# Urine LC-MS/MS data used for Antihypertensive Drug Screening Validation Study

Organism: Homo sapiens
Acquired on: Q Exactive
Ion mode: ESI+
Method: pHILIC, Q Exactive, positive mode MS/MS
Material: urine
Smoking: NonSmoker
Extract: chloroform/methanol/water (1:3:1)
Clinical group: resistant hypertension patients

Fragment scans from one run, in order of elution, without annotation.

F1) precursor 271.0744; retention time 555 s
abundant [>40%]: [140.0162]
less abundant [10-40%]: [96.0443, 182.0267, 208.0416]
low abundance [<10%]: [70.0650, 112.0218, 121.0106, 139.0502, 149.0059, 166.0323, 166.0973, 225.0695, 229.1306, 254.0480]

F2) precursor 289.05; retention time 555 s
abundant [>40%]: [114.0656, 193.9980]
less abundant [10-40%]: [62.9294, 289.0472]
low abundance [<10%]: [85.0285, 86.0596, 86.0710, 109.9667, 112.0510, 122.9616, 123.9819, 217.0138]

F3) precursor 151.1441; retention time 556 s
abundant [>40%]: [76.0759]
less abundant [10-40%]: [58.0656, 59.0731]

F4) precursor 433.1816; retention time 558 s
abundant [>40%]: [58.0656, 76.0760]
less abundant [10-40%]: [59.0731]

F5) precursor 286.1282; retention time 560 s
abundant [>40%]: [85.0280, 125.0230, 209.0445, 286.1290]
less abundant [10-40%]: [79.0180, 110.0599, 227.0557]
low abundance [<10%]: [57.0336, 60.0811, 69.0334, 84.0809, 97.0286, 144.1013]

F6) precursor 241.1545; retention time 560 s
abundant [>40%]: [241.1532]
less abundant [10-40%]: [58.0656, 84.0810]
low abundance [<10%]: [70.0650, 98.0960, 128.1073, 144.1012, 168.1010, 196.0962]

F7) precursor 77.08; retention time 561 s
abundant [>40%]: [59.0688, 60.0766]
less abundant [10-40%]: [77.0789]

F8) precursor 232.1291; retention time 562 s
abundant [>40%]: [84.0809, 127.0871, 128.0711, 173.0919]
less abundant [10-40%]: [56.0499, 82.0652, 100.0752, 110.0597, 197.0914, 215.1037]
low abundance [<10%]: [60.0447, 67.0544, 98.0601, 214.1082]

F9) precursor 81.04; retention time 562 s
abundant [>40%]: [53.9978, 54.0342]
low abundance [<10%]: [53.0389]

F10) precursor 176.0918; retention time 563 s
abundant [>40%]: [140.0712]
less abundant [10-40%]: [55.0183, 70.0289, 87.0441, 98.0602, 112.0758, 116.0711, 130.0866, 158.0814]
low abundance [<10%]: [62.0601, 69.0335, 70.0650, 86.0597, 176.0921]

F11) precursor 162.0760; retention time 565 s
abundant [>40%]: [126.0553, 144.0651]
less abundant [10-40%]: [55.0184, 62.0602, 70.0287, 84.0445, 98.0601, 101.0231, 102.0548]
low abundance [<10%]: [55.0544, 73.0283, 118.0653, 120.0652, 162.0767]

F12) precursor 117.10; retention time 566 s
abundant [>40%]: [58.0655, 59.0731, 76.0760]

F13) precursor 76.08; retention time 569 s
abundant [>40%]: [58.0655, 59.0731]

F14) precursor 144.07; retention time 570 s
abundant [>40%]: [98.0961]
less abundant [10-40%]: [70.0650]
low abundance [<10%]: [58.0656, 84.0810]

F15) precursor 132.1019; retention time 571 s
abundant [>40%]: [58.0652, 132.1012]
less abundant [10-40%]: [59.0732, 86.0961]

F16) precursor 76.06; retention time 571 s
abundant [>40%]: [58.0655, 59.0731]

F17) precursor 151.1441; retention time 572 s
abundant [>40%]: [76.0759]
less abundant [10-40%]: [58.0655, 59.0731]

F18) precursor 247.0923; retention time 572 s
abundant [>40%]: [247.0930]
less abundant [10-40%]: [85.0288, 90.0549, 97.0286, 111.0555, 115.0393, 157.0608]
low abundance [<10%]: [57.0336, 69.0335, 70.0290, 71.0132, 88.0392, 114.0657, 115.0694]

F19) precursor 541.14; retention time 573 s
abundant [>40%]: [140.0162]
less abundant [10-40%]: [96.0444, 166.0323, 182.0269, 208.0417, 225.0693, 254.0477, 271.0736]
low abundance [<10%]: [112.0220, 121.0103, 149.0061]

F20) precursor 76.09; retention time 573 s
abundant [>40%]: [58.0655, 59.0730]

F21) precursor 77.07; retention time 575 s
abundant [>40%]: [59.0689, 60.0767]
low abundance [<10%]: [58.0652]

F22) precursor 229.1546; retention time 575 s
abundant [>40%]: [70.0651, 229.1533]
less abundant [10-40%]: [142.0866]
low abundance [<10%]: [58.0653, 59.0730, 60.0811, 68.0498, 96.0809, 114.0554, 114.0911, 124.0749]

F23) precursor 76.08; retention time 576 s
abundant [>40%]: [58.0655, 59.0730]

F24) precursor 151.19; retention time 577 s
abundant [>40%]: [76.0759]
less abundant [10-40%]: [58.0655, 59.0731]

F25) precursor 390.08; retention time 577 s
abundant [>40%]: [154.0320, 214.0542]
less abundant [10-40%]: [108.0443, 109.0524, 110.0596, 139.0079]
low abundance [<10%]: [80.0491, 85.0285, 93.0572, 111.0131, 140.0162, 155.0399, 196.0438]

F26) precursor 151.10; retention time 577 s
abundant [>40%]: [76.0759]
less abundant [10-40%]: [58.0655, 59.0730]

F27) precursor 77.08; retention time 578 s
abundant [>40%]: [59.0688, 60.0767]
less abundant [10-40%]: [77.0789]

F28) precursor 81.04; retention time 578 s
abundant [>40%]: [54.0343]
less abundant [10-40%]: [53.9977]
low abundance [<10%]: [51.0670, 53.0389]

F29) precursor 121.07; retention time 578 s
abundant [>40%]: [59.0689, 121.0685]
less abundant [10-40%]: [58.0652]
low abundance [<10%]: [103.0582, 104.0660]

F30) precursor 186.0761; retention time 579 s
abundant [>40%]: [122.0601, 186.0764]
less abundant [10-40%]: [109.0526, 138.0555, 150.0549, 168.0659]
low abundance [<10%]: [62.9294, 80.0492, 94.0650, 96.0442, 110.0600, 121.9655, 124.0396, 125.0468]

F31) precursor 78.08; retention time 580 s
abundant [>40%]: [58.0656, 59.0731]
less abundant [10-40%]: [60.0722, 61.0801, 78.0800]
low abundance [<10%]: [60.0656, 61.0738]

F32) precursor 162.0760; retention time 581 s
abundant [>40%]: [126.0554, 144.0652]
less abundant [10-40%]: [55.0184, 70.0289, 98.0601, 101.0232]
low abundance [<10%]: [55.0543, 62.0603, 70.0649, 73.0282, 116.0710, 162.0766]

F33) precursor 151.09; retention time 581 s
abundant [>40%]: [76.0759]
less abundant [10-40%]: [58.0655, 59.0731]

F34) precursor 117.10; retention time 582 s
abundant [>40%]: [58.0655, 59.0730, 76.0759]

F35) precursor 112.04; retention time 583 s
abundant [>40%]: [95.0364, 95.0601, 112.0397]
low abundance [<10%]: [57.0451, 67.0414, 68.0497]

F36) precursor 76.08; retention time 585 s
abundant [>40%]: [58.0655, 59.0730]

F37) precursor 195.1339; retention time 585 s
abundant [>40%]: [76.0759]
less abundant [10-40%]: [58.0656, 59.0731]
low abundance [<10%]: [154.1227]

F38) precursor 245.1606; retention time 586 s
abundant [>40%]: [70.0651, 245.1594]
less abundant [10-40%]: [71.0494, 71.0602, 115.0869, 116.0710, 158.0816, 175.1078, 214.1194]
low abundance [<10%]: [72.0804, 114.0911, 157.0963, 172.1072, 203.1491]

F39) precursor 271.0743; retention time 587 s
abundant [>40%]: [140.0162, 182.0269]
less abundant [10-40%]: [96.0444, 166.0324, 208.0416]
low abundance [<10%]: [112.0218, 121.0106, 149.0060, 225.0695, 254.0475, 271.0740]

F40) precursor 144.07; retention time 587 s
abundant [>40%]: [98.0960]
less abundant [10-40%]: [70.0649]
low abundance [<10%]: [98.0601, 126.0553]

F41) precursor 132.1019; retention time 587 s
abundant [>40%]: [58.0656, 86.0967, 132.1025]
less abundant [10-40%]: [59.0731, 86.0598, 115.0987]
low abundance [<10%]: [69.0699, 70.0649, 73.0525, 73.9496, 88.0761, 104.0490, 114.0391, 114.0911]

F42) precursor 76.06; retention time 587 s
abundant [>40%]: [58.0655, 59.0734]

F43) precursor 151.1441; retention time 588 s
abundant [>40%]: [76.0754]
less abundant [10-40%]: [58.0656, 59.0731]

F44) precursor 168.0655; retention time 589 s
abundant [>40%]: [96.0445, 168.0659]
less abundant [10-40%]: [73.0284, 95.0602]
low abundance [<10%]: [68.0496, 69.0335, 80.0491, 89.0596, 94.0649, 122.0601, 127.0506, 150.0549, 150.0759, 151.0959]

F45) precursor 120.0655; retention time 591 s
abundant [>40%]: [58.0655, 120.0653]
less abundant [10-40%]: [118.0860]
low abundance [<10%]: [74.0600, 76.0760, 102.0548, 103.0625, 106.0867, 114.0657]

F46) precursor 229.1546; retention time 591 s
abundant [>40%]: [70.0651, 229.1533]
less abundant [10-40%]: [142.0866]
low abundance [<10%]: [58.0653, 59.0730, 60.0811, 68.0496, 96.0810, 114.0553, 114.0911, 124.0762]

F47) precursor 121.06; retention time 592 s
abundant [>40%]: [59.0687]
less abundant [10-40%]: [58.0655]
low abundance [<10%]: [61.0396, 75.0634, 103.0584, 104.0660]

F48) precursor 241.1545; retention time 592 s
abundant [>40%]: [241.1532]
less abundant [10-40%]: [58.0653, 84.0804]
low abundance [<10%]: [70.0651, 72.0804, 81.0336, 84.0554, 98.0960, 128.1069, 136.0860, 144.1013, 168.1010, 181.1080, 196.0969]

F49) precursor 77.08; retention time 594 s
abundant [>40%]: [59.0689, 60.0767]
less abundant [10-40%]: [77.0789]
low abundance [<10%]: [58.0651]

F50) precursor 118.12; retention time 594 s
abundant [>40%]: [58.0656, 59.0731]

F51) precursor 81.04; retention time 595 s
abundant [>40%]: [53.9978, 54.0343]
low abundance [<10%]: [53.0389]

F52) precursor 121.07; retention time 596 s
abundant [>40%]: [59.0689, 61.0398, 121.0685]
less abundant [10-40%]: [58.0652]
low abundance [<10%]: [103.0584, 104.0660]

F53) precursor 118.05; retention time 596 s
abundant [>40%]: [58.0656, 59.0731]

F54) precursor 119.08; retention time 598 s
abundant [>40%]: [58.0656, 59.0687, 59.0730, 60.0767]
low abundance [<10%]: [73.0839]

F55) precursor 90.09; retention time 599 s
abundant [>40%]: [72.0805, 90.0913]
less abundant [10-40%]: [70.0650]

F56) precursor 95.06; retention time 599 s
abundant [>40%]: [53.9977, 54.0343, 95.0600]
less abundant [10-40%]: [68.0497]
low abundance [<10%]: [90.0321]

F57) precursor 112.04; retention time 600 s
abundant [>40%]: [95.0364, 112.0398]
less abundant [10-40%]: [95.0602]
low abundance [<10%]: [67.0420, 68.0257, 68.0497, 70.0288]

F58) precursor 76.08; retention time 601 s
abundant [>40%]: [58.0655, 59.0730]
low abundance [<10%]: [61.0397]

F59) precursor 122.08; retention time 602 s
abundant [>40%]: [61.0398, 62.0430]
less abundant [10-40%]: [62.0370]
low abundance [<10%]: [58.0656]

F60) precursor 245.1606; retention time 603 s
abundant [>40%]: [70.0651, 245.1595]
less abundant [10-40%]: [71.0494, 71.0601, 115.0870, 116.0700, 157.0963, 158.0815, 175.1076, 214.1173]
low abundance [<10%]: [72.0806, 74.0233, 172.1073, 203.1516]

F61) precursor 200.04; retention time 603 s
abundant [>40%]: [56.9652, 135.0082, 140.0162]
less abundant [10-40%]: [96.0443, 112.0216, 116.9973]
low abundance [<10%]: [98.9868, 109.0516, 134.0228, 153.0184, 158.0249, 159.0188, 177.0289, 182.0271]

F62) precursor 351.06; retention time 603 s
abundant [>40%]: [174.0532, 175.0553, 222.0200]
less abundant [10-40%]: [152.0316]
low abundance [<10%]: [147.1074, 204.0088, 331.7893]

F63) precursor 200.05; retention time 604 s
abundant [>40%]: [56.9652, 135.0082, 140.0163]
less abundant [10-40%]: [96.0443, 112.0217, 116.9971, 177.0289]
low abundance [<10%]: [68.0497, 85.0108, 98.9868, 109.0526, 153.0184, 158.0230, 159.0207]

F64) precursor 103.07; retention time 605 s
abundant [>40%]: [61.0399, 62.0431]
less abundant [10-40%]: [62.0371]

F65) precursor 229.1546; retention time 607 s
abundant [>40%]: [70.0651, 229.1533]
less abundant [10-40%]: [58.0653, 142.0867]
low abundance [<10%]: [60.0812, 68.0496, 96.0810, 114.0553, 114.0911, 124.0749]

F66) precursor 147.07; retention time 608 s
abundant [>40%]: [64.9275, 123.9649]
low abundance [<10%]: [55.0547, 83.0492, 85.0286, 105.9543]

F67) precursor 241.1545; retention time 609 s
abundant [>40%]: [241.1534]
less abundant [10-40%]: [58.0653, 84.0804]
low abundance [<10%]: [56.9653, 70.0652, 98.0961, 116.9970, 128.1072, 135.0086, 140.0163, 144.1013, 168.1011, 177.0289, 196.0965]

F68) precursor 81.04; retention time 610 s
abundant [>40%]: [54.0343]
less abundant [10-40%]: [53.9977]
low abundance [<10%]: [55.9056, 57.0120]

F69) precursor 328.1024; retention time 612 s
abundant [>40%]: [152.0711, 328.1000]
less abundant [10-40%]: [110.0597]
low abundance [<10%]: [65.0387, 85.0286, 111.0442, 138.0555, 153.0740]

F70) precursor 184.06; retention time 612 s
abundant [>40%]: [104.1065, 184.0634]
less abundant [10-40%]: [60.0811]
low abundance [<10%]: [50.0668, 58.0651, 119.0301, 128.8905, 143.0343, 166.0508]

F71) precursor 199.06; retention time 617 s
abundant [>40%]: [57.0338, 69.0335, 69.0700, 71.0493, 81.0338, 99.0438, 111.1165]
less abundant [10-40%]: [53.0023, 53.0389, 55.0183, 117.0546, 163.0419, 181.0527]
low abundance [<10%]: [65.0054]

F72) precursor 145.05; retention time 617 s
abundant [>40%]: [62.9294, 121.9666]
low abundance [<10%]: [71.0492, 99.0437, 103.9554]

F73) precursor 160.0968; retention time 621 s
abundant [>40%]: [160.0969]
less abundant [10-40%]: [58.0653, 88.0755]
low abundance [<10%]: [55.0543, 56.0498, 69.0699, 70.0651, 86.0597, 96.0810, 100.0755, 102.0546, 114.0913, 142.0868]

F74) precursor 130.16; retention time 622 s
abundant [>40%]: [130.1586]
less abundant [10-40%]: [57.0700, 74.0964]
low abundance [<10%]: [53.9169, 87.0295]

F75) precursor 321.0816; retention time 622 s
abundant [>40%]: [99.0438, 145.0493]
less abundant [10-40%]: [71.0493, 85.0286, 95.0128, 127.0385, 141.0179]
low abundance [<10%]: [53.0390, 55.0184, 57.0338, 71.0130, 73.0283, 113.0236, 131.0335]

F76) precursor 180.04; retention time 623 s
abundant [>40%]: [56.9652]
less abundant [10-40%]: [105.0336, 116.0021]
low abundance [<10%]: [53.0389, 97.9911, 110.0597, 134.0125]

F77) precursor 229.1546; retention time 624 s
abundant [>40%]: [70.0649, 229.1532]
less abundant [10-40%]: [142.0864]
low abundance [<10%]: [58.0655, 60.0810, 68.0497, 96.0809, 114.0552, 132.0651]

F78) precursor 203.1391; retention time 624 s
abundant [>40%]: [100.0754, 203.1381]
less abundant [10-40%]: [72.0444, 126.0916]
low abundance [<10%]: [58.0655, 70.0655, 72.0810, 84.0808, 98.0601, 114.0911, 125.1078, 143.1185, 185.1290, 186.1126]

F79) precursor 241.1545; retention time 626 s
abundant [>40%]: [241.1532]
less abundant [10-40%]: [58.0652, 84.0810]
low abundance [<10%]: [70.0651, 98.0962, 116.0711, 126.0661, 128.1067, 140.0162, 144.1013, 168.1031, 196.0961]

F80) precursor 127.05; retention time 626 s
abundant [>40%]: [81.0447]
less abundant [10-40%]: [86.0597, 127.0504]
low abundance [<10%]: [54.0342, 99.0549]

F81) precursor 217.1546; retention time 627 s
abundant [>40%]: [84.0810, 217.1535]
less abundant [10-40%]: [130.0867]
low abundance [<10%]: [56.0498, 58.0655, 67.0544, 85.0650, 86.0962, 98.0960, 114.1281, 126.0916, 130.1219, 175.1453, 199.1447]

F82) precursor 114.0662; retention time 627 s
abundant [>40%]: [114.0657]
less abundant [10-40%]: [86.0711]
low abundance [<10%]: [70.9221, 72.0445]

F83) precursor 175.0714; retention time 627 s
abundant [>40%]: [61.0399, 85.0287, 97.0287, 115.0392, 175.0703]
less abundant [10-40%]: [70.0289, 71.0130]
low abundance [<10%]: [57.0336, 69.0335, 84.0802, 88.0393, 114.0541, 130.0502, 158.0437]

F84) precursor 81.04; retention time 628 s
abundant [>40%]: [54.0342]
less abundant [10-40%]: [53.9977]
low abundance [<10%]: [52.9281, 57.0439]

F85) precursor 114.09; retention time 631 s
abundant [>40%]: [86.0711, 114.0909]
less abundant [10-40%]: [104.0812]
low abundance [<10%]: [72.0445]

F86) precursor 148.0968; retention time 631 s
abundant [>40%]: [148.0972]
less abundant [10-40%]: [58.0652, 87.0443, 87.0635, 102.0911]
low abundance [<10%]: [59.0732, 60.0445, 60.0811, 62.0603, 64.9276, 84.0805, 86.0597, 106.0496, 123.9649]

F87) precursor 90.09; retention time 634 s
abundant [>40%]: [72.0805, 90.0913]
less abundant [10-40%]: [70.0650]

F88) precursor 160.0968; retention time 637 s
abundant [>40%]: [160.0969]
less abundant [10-40%]: [58.0653, 88.0755]
low abundance [<10%]: [70.0651, 82.0646, 96.0809, 100.0754, 102.0548, 114.0912, 142.0866]

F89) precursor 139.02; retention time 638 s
abundant [>40%]: [56.9652]
low abundance [<10%]: [93.0445, 116.0023, 121.0407]

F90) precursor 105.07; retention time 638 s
abundant [>40%]: [58.0652, 59.0689]

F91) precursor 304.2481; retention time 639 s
abundant [>40%]: [69.0701, 111.1165]
less abundant [10-40%]: [55.0545, 199.1689]
low abundance [<10%]: [53.0025, 83.0851]
